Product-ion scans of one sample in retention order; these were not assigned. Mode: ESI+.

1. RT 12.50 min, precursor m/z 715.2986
715.288 999
713.514 291
628.280 279
513.206 176
713.672 160
630.272 153
712.680 149
712.733 107
629.283 107
683.261 107
712.531 105
515.199 85
536.195 82
711.746 81
586.233 77
265.069 76
591.297 76
593.301 70
146.119 70
581.186 69
605.232 69
713.604 69

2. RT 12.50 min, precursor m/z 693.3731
573.287 999
531.237 683
691.682 638
633.301 611
574.292 503
690.688 496
473.230 430
601.290 378
592.287 347
609.271 343
691.466 343
559.235 336
591.253 323
139.086 312
474.239 274
634.307 274
458.379 271
564.305 267
650.310 267
651.342 250
691.584 250
455.340 246

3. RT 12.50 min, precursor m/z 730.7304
728.705 999
729.230 685
713.215 515
711.215 473
727.525 250
712.211 229
714.214 227
727.695 202
653.193 187
651.197 147
681.184 137
728.526 134
679.188 133
728.617 125
726.692 119
654.207 112
715.238 99
652.201 98
609.152 91
682.192 82
715.201 82
727.607 82

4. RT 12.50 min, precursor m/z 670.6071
446.384 999
447.388 360
667.608 303
668.602 259
668.471 202
448.391 192
667.477 175
450.304 127
667.694 122
144.098 118
136.074 110
139.088 108
432.369 106
135.087 104
381.173 101
666.443 96
173.133 93
626.389 87
177.168 86
571.429 79
257.124 77
375.177 75

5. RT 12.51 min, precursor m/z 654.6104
654.602 999
139.086 148
651.625 110
651.454 80
105.073 76
146.115 67
144.102 65
265.289 64
652.648 59
312.310 54
373.162 54
426.416 54
279.292 52
431.422 50
446.350 49
236.158 48
440.441 48
258.229 46
651.402 44
373.234 44
282.274 42
417.331 41

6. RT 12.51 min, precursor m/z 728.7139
713.215 999
726.697 811
712.218 805
711.218 776
653.196 528
679.184 480
725.610 477
651.196 455
725.720 430
652.196 414
724.607 410
725.684 385
539.126 376
726.616 366
563.300 328
639.142 328
236.148 309
724.719 290
588.395 277
583.162 270
653.105 270
621.126 264

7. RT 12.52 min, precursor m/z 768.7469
766.721 999
765.708 104
764.701 54
105.071 30
766.624 23
705.536 21
702.720 19
766.536 17
131.088 15
765.508 15
766.514 14
764.636 14
767.207 14
151.079 13
766.887 13
305.147 13
581.425 13
665.670 12
764.519 12
766.968 12
265.184 12
407.700 12

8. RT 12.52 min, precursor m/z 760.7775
758.747 999
757.734 811
474.374 421
756.730 325
236.149 155
757.554 142
456.372 95
524.396 85
135.113 81
758.542 80
525.391 77
647.444 74
758.581 71
758.621 68
757.495 64
497.356 57
758.480 57
323.103 56
499.385 56
538.341 55
650.445 53
146.119 52

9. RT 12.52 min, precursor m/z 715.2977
713.672 999
712.668 968
628.284 763
711.740 718
712.732 534
712.614 510
713.523 496
711.656 458
613.262 441
350.200 423
545.212 423
458.204 416
513.200 399
294.139 388
221.078 371
624.232 364
164.073 347
586.227 326
265.073 309
341.162 305
368.203 305
619.321 305

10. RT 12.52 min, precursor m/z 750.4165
709.379 999
710.383 487
711.379 442
712.378 190
747.752 77
746.745 65
748.661 52
693.351 49
747.628 46
713.386 44
748.752 39
460.398 36
274.253 36
694.352 35
746.632 33
574.519 31
748.595 30
461.403 27
747.499 26
695.331 25
746.556 24
708.706 19

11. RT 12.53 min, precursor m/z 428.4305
428.425 999
165.091 314
191.109 97
149.092 88
175.113 88
137.095 71
166.095 71
163.110 68
426.222 68
177.089 57
202.131 51
131.072 49
156.147 48
233.186 46
209.106 44
114.001 43
167.101 42
219.136 38
177.124 35
121.107 34
135.087 33
173.137 33

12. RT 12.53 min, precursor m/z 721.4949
719.478 999
718.718 796
719.725 594
267.088 262
285.092 230
705.524 228
717.700 224
718.289 196
718.484 186
488.383 154
249.072 146
265.074 146
486.379 136
266.187 134
489.419 130
220.919 128
282.190 126
157.118 124
229.867 124
719.202 124
706.683 118
717.287 116

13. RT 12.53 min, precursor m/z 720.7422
720.737 999
718.712 764
718.482 307
221.082 181
718.285 163
717.283 132
716.701 109
717.714 103
719.034 95
686.256 93
658.495 90
717.503 87
661.474 86
717.353 85
717.634 85
557.248 79
718.583 79
229.134 78
446.400 77
267.087 75
341.168 75
111.117 74

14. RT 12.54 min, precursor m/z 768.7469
768.737 999
766.720 404
765.705 46
764.700 30
105.070 14
765.625 13
765.504 11
705.528 10
662.665 7
146.118 6
766.981 6
537.442 6
689.465 6
128.107 6
761.026 5

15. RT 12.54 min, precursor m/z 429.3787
429.372 999
165.090 729
163.113 141
177.094 141
191.106 129
205.121 115
159.118 95
166.093 91
219.134 89
203.144 71
107.086 64
173.132 62
117.064 55
289.215 52
146.095 49
374.312 48
177.125 47
201.135 47
275.189 45
427.387 45
317.245 45
303.229 44

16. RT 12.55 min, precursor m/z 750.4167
709.378 999
711.379 550
710.383 406
712.379 199
747.748 64
746.753 63
693.348 61
747.632 37
713.384 35
750.414 32
460.399 29
748.740 28
695.343 28
748.535 19
694.348 19
747.515 18
746.645 18
505.336 17
709.164 16
748.489 15
574.522 15
748.602 15

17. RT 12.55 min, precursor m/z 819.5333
816.556 999
323.114 898
817.562 790
305.102 578
277.104 414
759.502 402
756.540 308
283.117 275
287.094 273
707.399 245
761.524 245
259.096 224
760.499 216
306.106 202
817.793 202
169.102 184
379.172 184
644.406 179
324.117 165
643.414 160
363.148 155
815.549 153

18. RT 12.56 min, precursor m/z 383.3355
383.330 999
111.116 142
271.205 97
109.062 79
107.083 75
119.089 66
273.712 65
144.095 61
365.327 56
255.207 55

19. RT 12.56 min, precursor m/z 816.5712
323.111 999
814.555 994
759.498 960
277.107 753
305.099 690
813.778 674
259.097 551
647.376 493
813.556 485
756.530 475
249.110 412
287.090 407
814.783 367
814.694 304
812.780 302
453.248 299
241.090 294
379.173 289
214.155 281
293.172 281
644.412 265
185.100 252

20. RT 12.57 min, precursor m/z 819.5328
819.523 999
816.560 306
323.111 242
817.567 214
759.497 110
259.097 105
305.099 104
241.092 78
324.118 78
283.118 77
277.106 70
760.507 69
262.115 68
647.375 67
287.089 62
648.378 61
816.731 55
817.752 51
261.119 51
816.644 50
445.260 49
281.105 46

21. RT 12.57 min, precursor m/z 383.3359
109.063 999
381.331 795
161.129 611
295.319 572
330.857 572
363.373 572
109.093 562
227.146 504
97.099 485
97.066 446
123.075 368
380.327 368

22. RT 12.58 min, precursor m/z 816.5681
816.558 999
323.115 644
305.103 468
814.550 354
277.105 220
759.499 198
813.787 184
362.163 183
813.548 177
293.169 169
647.376 165
760.503 152
259.100 149
241.086 146
756.535 140
814.650 140
757.541 132
699.477 117
812.778 116
306.104 115
644.416 115
235.100 113

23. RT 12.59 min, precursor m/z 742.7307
742.720 999
740.706 567
739.694 98
738.688 55
460.399 27
105.070 20
146.119 17
740.874 15
739.508 12
381.231 11
461.402 11
460.188 10
638.674 9
709.358 9
283.118 9
632.414 9
637.660 9
535.264 9
391.269 8
676.711 8
740.477 8
236.149 8

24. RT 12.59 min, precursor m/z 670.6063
446.385 999
447.387 397
432.369 280
561.331 230
667.599 212
668.611 207
460.402 184
668.677 153
631.466 150
667.483 126
666.606 124
667.539 119
668.485 119
448.386 100
162.114 99
279.089 94
667.402 91
247.175 86
632.474 86
308.020 83
623.518 83
337.094 81

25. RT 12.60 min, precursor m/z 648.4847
648.475 999
286.144 307
646.622 241
645.609 211
347.180 202
147.116 186
379.224 186
441.288 170
646.453 157
427.408 155
322.171 154
190.124 147
291.120 144
424.393 144
378.229 142
403.236 138
406.222 133
305.163 131
244.222 113
217.125 112
360.216 112
646.550 112

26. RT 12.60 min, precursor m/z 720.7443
720.735 999
718.720 504
535.271 204
718.630 146
717.704 131
236.151 119
716.705 119
717.513 92
162.110 79
308.150 77
650.660 76
488.396 73
221.076 70
718.536 70
290.141 59
151.142 57
267.088 57
495.280 56
189.172 56
592.412 55
234.836 54
299.060 54

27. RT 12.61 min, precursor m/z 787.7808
787.772 999
784.751 681
783.754 379
785.757 327
727.513 204
709.376 184
785.626 109
784.165 107
705.550 99
305.143 96
536.273 96
785.162 96
562.332 91
515.240 88
207.118 86
220.190 83
784.345 83
784.631 80
100.019 79
619.557 79
456.358 78
511.453 78

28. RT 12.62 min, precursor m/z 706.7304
706.721 999
704.706 234
703.693 46
607.294 45
503.241 34
563.300 26
594.397 24
482.273 22
442.354 22
636.655 22
703.522 22
565.240 21
638.659 18
608.284 17
188.069 15
353.154 14
370.147 14
504.241 13
322.343 13
458.385 13
580.307 13
365.269 12

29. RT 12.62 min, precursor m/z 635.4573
635.448 999
633.431 439
523.324 146
633.609 133
632.611 106
521.307 88
533.253 70
524.323 63
618.574 55
632.472 54
409.178 48
575.301 44
549.432 37
144.958 36
633.540 35
353.124 32
223.005 32
150.064 31
336.304 31
588.526 31
619.564 29
411.199 28

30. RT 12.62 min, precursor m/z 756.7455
712.381 999
713.384 474
754.720 364
711.380 331
696.354 89
753.705 80
146.116 67
714.387 58
697.347 44
752.702 42
279.088 36
715.376 30
754.534 30
695.354 30
144.083 30
647.445 28
126.096 25
260.127 22
584.547 21
750.146 21
647.376 21
672.437 20

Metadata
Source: Cyanobacteria
Acquired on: maXis
Preparation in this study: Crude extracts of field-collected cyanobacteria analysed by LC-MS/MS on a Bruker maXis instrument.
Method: maXis LC-MS/MS
Material: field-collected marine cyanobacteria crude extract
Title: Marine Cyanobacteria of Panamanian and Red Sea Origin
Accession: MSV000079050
